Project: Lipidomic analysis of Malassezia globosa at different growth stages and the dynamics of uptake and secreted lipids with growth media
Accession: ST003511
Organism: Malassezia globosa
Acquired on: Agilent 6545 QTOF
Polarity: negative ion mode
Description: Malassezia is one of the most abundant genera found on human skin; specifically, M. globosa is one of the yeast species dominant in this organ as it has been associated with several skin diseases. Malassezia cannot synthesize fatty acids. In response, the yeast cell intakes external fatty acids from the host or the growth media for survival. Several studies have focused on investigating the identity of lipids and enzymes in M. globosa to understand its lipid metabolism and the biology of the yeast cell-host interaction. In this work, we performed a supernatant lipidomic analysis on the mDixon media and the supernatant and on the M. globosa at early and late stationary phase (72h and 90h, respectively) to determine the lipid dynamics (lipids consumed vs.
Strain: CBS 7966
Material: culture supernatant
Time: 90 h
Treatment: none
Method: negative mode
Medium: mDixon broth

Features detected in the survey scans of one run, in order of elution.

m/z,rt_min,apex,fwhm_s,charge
595.293,1.22,2.4e3,2,-
131.014,1.22,1.8e3,6,-
381.233,1.22,1.2e3,7,-
942.633,1.22,1.0e3,2,1
133.009,1.23,2.9e3,5,-
522.286,1.23,2.6e3,3,-
853.525,1.23,2.6e3,5,1
568.351,1.23,2.5e3,2,1
495.296,1.23,2.1e3,2,-
421.228,1.23,2.0e3,3,-
352.250,1.23,1.7e3,3,-
475.269,1.23,1.7e3,7,-
857.601,1.23,1.6e3,2,-
297.154,1.23,1.5e3,6,-
496.297,1.23,1.4e3,2,-
547.296,1.23,1.4e3,6,-
493.281,1.23,1.3e3,5,-
569.294,1.23,1.1e3,6,-
492.298,1.24,3.0e3,4,-
545.291,1.24,2.7e3,4,1
290.141,1.24,2.2e3,3,-
839.557,1.24,1.9e3,5,-
856.596,1.24,1.8e3,4,-
566.285,1.24,1.6e3,3,-
813.554,1.24,1.5e3,7,-
353.202,1.24,1.4e3,5,-
520.295,1.24,1.3e3,3,-
878.493,1.24,1.2e3,5,-
1267.819,1.24,1.1e3,6,-
705.442,1.24,1.0e3,6,-
823.555,1.24,2.3e3,4,-
1261.804,1.24,2.2e3,4,-
749.571,1.24,1.6e3,3,1
404.357,1.24,1.3e3,3,-
809.268,1.25,2.2e3,3,-
809.301,1.25,1.9e3,3,-
809.352,1.25,1.8e3,3,-
571.293,1.25,1.6e3,5,-
809.419,1.25,1.5e3,3,-
548.208,1.25,1.5e3,3,1
